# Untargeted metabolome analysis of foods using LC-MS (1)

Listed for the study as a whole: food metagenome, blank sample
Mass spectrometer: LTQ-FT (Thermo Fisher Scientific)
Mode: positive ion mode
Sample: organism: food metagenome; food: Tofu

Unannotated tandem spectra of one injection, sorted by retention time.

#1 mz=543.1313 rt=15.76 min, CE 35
MAJOR (>30%) at m/z 381.052.
MINOR (<10%) at m/z 159.977 277.142 278.816 357.324 363.051 382.111 391.100 428.750 446.705 506.992 507.821 512.013.

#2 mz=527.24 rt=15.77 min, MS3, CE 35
MAJOR (>30%) at m/z 365.195 437.300 467.285.
MODERATE (10-30%) at m/z 407.278 509.407.
MINOR (<10%) at m/z 275.286 305.178 347.220.

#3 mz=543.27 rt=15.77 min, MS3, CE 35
MAJOR (>30%) at m/z 168.866.

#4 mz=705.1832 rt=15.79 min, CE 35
MAJOR (>30%) at m/z 543.214.
MODERATE (10-30%) at m/z 544.230.

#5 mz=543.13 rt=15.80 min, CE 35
MAJOR (>30%) at m/z 381.169.
MINOR (<10%) at m/z 276.871 320.850 344.993 371.337 379.073 506.800.

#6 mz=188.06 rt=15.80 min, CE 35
MAJOR (>30%) at m/z 169.949.

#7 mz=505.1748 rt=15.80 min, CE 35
MAJOR (>30%) at m/z 356.115 461.911 487.912.
MODERATE (10-30%) at m/z 214.113 276.120 344.191 430.850 441.786 446.900 459.802 464.722 496.780.
MINOR (<10%) at m/z 478.731.

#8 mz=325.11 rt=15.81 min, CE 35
MAJOR (>30%) at m/z 268.167 269.161.
MINOR (<10%) at m/z 162.920 212.041.

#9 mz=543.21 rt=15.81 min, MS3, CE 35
MAJOR (>30%) at m/z 170.643.

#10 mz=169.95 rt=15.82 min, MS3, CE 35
MAJOR (>30%) at m/z 141.936.

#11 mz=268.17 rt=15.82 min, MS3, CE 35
MAJOR (>30%) at m/z 212.050.
MINOR (<10%) at m/z 252.150.

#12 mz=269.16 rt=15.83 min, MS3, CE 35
MAJOR (>30%) at m/z 213.044.
MODERATE (10-30%) at m/z 212.145.
MINOR (<10%) at m/z 134.092 253.017.

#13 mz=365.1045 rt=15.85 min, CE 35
MAJOR (>30%) at m/z 185.046 203.078.
MODERATE (10-30%) at m/z 346.937.
MINOR (<10%) at m/z 302.873.

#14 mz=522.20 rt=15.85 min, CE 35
MAJOR (>30%) at m/z 324.805 342.789 504.707.
MODERATE (10-30%) at m/z 441.543.
MINOR (<10%) at m/z 288.769 305.776 352.991 358.834 360.360 374.023 403.827 449.226 450.806 463.385 467.815 475.650 487.532 503.456 505.439.

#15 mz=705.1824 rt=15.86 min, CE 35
MAJOR (>30%) at m/z 543.161.
MODERATE (10-30%) at m/z 544.300.

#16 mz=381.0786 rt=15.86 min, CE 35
MAJOR (>30%) at m/z 337.457.
MODERATE (10-30%) at m/z 218.999 220.327 264.602.

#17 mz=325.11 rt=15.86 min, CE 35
MAJOR (>30%) at m/z 268.143 269.209.
MINOR (<10%) at m/z 184.006 282.835 289.188.

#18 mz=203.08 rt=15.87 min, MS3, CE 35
MAJOR (>30%) at m/z 156.268.
MODERATE (10-30%) at m/z 191.424.

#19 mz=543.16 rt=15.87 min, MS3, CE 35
MAJOR (>30%) at m/z 421.004.

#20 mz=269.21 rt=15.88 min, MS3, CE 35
MAJOR (>30%) at m/z 212.062 213.191.
MINOR (<10%) at m/z 120.012 209.013 253.318.

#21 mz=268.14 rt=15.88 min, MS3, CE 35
MAJOR (>30%) at m/z 212.131.
MINOR (<10%) at m/z 120.001 184.082 252.175.

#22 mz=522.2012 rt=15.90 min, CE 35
MAJOR (>30%) at m/z 342.792.
MODERATE (10-30%) at m/z 324.859 333.998 343.416 359.239 359.861 438.072 487.181 499.382 503.032 505.037.
MINOR (<10%) at m/z 303.671 433.234.

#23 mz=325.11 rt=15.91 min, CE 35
MAJOR (>30%) at m/z 268.212 269.268.
MINOR (<10%) at m/z 162.797 213.068 240.191 288.879 297.208.

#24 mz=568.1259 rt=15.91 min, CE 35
MAJOR (>30%) at m/z 380.362 506.400 523.914.
MODERATE (10-30%) at m/z 356.358 379.165 405.990 425.228 494.100 550.283.
MINOR (<10%) at m/z 381.283 412.201 508.174.

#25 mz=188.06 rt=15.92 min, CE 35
MAJOR (>30%) at m/z 169.964.

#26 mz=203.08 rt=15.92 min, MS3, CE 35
MAJOR (>30%) at m/z 143.126.

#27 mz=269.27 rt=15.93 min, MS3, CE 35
MAJOR (>30%) at m/z 213.106.
MODERATE (10-30%) at m/z 212.119.
MINOR (<10%) at m/z 253.279.

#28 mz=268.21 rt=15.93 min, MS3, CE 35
MAJOR (>30%) at m/z 212.055.
MINOR (<10%) at m/z 184.136 252.230.

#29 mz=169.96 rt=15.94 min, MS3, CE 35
MAJOR (>30%) at m/z 141.948.

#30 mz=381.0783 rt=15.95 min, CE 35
MAJOR (>30%) at m/z 201.093 219.040 339.913 363.108.
MODERATE (10-30%) at m/z 151.006 188.192 255.279 335.389.
MINOR (<10%) at m/z 320.975.

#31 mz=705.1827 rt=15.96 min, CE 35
MAJOR (>30%) at m/z 543.278.

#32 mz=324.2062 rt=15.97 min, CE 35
MAJOR (>30%) at m/z 268.232.
MINOR (<10%) at m/z 212.170.

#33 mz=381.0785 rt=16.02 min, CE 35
MAJOR (>30%) at m/z 200.923 218.982 311.943.
MODERATE (10-30%) at m/z 249.056 263.859 268.240 285.128 307.008 333.120 337.184 345.205 363.051 364.229 371.723.
MINOR (<10%) at m/z 340.309 361.944.

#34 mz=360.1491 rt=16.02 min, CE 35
MAJOR (>30%) at m/z 324.892 342.713.
MODERATE (10-30%) at m/z 288.794 324.178.
MINOR (<10%) at m/z 162.864 179.896 259.155 271.221 276.960 279.052 306.838.

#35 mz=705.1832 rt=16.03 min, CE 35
MAJOR (>30%) at m/z 543.211.

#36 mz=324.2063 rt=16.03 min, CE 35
MAJOR (>30%) at m/z 268.231.
MINOR (<10%) at m/z 212.187.

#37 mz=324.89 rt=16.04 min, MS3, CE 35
MAJOR (>30%) at m/z 163.169 271.110.

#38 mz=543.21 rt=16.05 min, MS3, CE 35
MAJOR (>30%) at m/z 381.368 470.504.

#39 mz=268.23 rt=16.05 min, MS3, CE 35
MAJOR (>30%) at m/z 212.036.
MINOR (<10%) at m/z 252.236.

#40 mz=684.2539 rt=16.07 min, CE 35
MAJOR (>30%) at m/z 486.379 504.903.
MODERATE (10-30%) at m/z 325.215 487.065.
MINOR (<10%) at m/z 258.176 289.184 343.123 478.177 503.688 510.848 595.747 638.125 647.912.

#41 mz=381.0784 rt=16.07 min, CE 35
MAJOR (>30%) at m/z 201.014 218.961 369.086.
MODERATE (10-30%) at m/z 298.134 362.996.

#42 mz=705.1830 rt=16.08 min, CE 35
MAJOR (>30%) at m/z 543.263.

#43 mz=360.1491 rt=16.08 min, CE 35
MAJOR (>30%) at m/z 325.055 342.716.
MODERATE (10-30%) at m/z 288.971.
MINOR (<10%) at m/z 145.070 162.934 179.972 198.177 258.708 276.790 279.258 307.063.

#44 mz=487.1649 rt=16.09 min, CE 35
MAJOR (>30%) at m/z 325.000.
MODERATE (10-30%) at m/z 163.032.
MINOR (<10%) at m/z 389.272 391.000 468.398.

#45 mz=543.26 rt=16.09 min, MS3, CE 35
MAJOR (>30%) at m/z 381.195 417.064.

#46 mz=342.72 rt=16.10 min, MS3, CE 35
MAJOR (>30%) at m/z 142.769 225.953 300.854 308.351 325.003.

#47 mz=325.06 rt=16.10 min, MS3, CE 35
MAJOR (>30%) at m/z 162.869 271.233.
MODERATE (10-30%) at m/z 144.380 168.378 218.799 288.800 306.867.

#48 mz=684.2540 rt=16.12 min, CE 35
MAJOR (>30%) at m/z 486.719 504.911.
MODERATE (10-30%) at m/z 324.754 492.205 665.568.
MINOR (<10%) at m/z 339.875 342.343 503.728 667.069.

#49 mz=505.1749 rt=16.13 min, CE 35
MAJOR (>30%) at m/z 325.002 342.794 486.915.
MINOR (<10%) at m/z 162.926 288.970 306.681 336.045 348.065 371.220 382.825 427.153 468.773 487.797.

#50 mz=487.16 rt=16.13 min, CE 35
MAJOR (>30%) at m/z 324.798.
MODERATE (10-30%) at m/z 162.987 451.264.
MINOR (<10%) at m/z 307.096 343.170 396.921 469.442.

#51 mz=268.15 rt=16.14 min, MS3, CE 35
MAJOR (>30%) at m/z 212.104.
MINOR (<10%) at m/z 252.071.

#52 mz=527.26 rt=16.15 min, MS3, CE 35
MAJOR (>30%) at m/z 365.231 467.236.
MODERATE (10-30%) at m/z 347.137 437.358 509.290.
MINOR (<10%) at m/z 275.141 305.176 407.196 497.411.

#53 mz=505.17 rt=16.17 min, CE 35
MAJOR (>30%) at m/z 184.141 439.452 450.698 467.057 469.141 487.037.
MODERATE (10-30%) at m/z 307.226 311.143 370.742 470.248.

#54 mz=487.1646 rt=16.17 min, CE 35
MAJOR (>30%) at m/z 324.887.
MODERATE (10-30%) at m/z 162.842.
MINOR (<10%) at m/z 271.213 323.141 397.283 469.153.

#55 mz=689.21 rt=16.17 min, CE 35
MAJOR (>30%) at m/z 527.252.

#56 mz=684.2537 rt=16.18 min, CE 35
MAJOR (>30%) at m/z 505.285 506.232 514.360 518.887 672.193.

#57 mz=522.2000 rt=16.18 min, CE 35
MAJOR (>30%) at m/z 325.014 343.143.
MODERATE (10-30%) at m/z 219.167 504.547.

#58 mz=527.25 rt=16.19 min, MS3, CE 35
MAJOR (>30%) at m/z 365.221 467.254.
MODERATE (10-30%) at m/z 347.213 437.101 509.227.
MINOR (<10%) at m/z 305.219 407.242.

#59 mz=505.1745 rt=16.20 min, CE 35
MAJOR (>30%) at m/z 486.898.
MODERATE (10-30%) at m/z 325.145.
MINOR (<10%) at m/z 390.964.

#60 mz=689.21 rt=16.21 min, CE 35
MAJOR (>30%) at m/z 527.305.
MINOR (<10%) at m/z 509.459.

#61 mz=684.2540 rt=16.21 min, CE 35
MAJOR (>30%) at m/z 505.575 666.887.
MODERATE (10-30%) at m/z 281.094 325.133 325.831 428.916 487.200 497.607 586.076 590.754 638.669.
MINOR (<10%) at m/z 247.038 539.250 564.963.

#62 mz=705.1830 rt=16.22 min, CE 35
MAJOR (>30%) at m/z 543.282 544.325.
MINOR (<10%) at m/z 424.201.

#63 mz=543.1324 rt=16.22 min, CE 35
MAJOR (>30%) at m/z 381.202.
MINOR (<10%) at m/z 321.014 372.193 380.159 397.168 427.282 495.795 507.432 525.150.
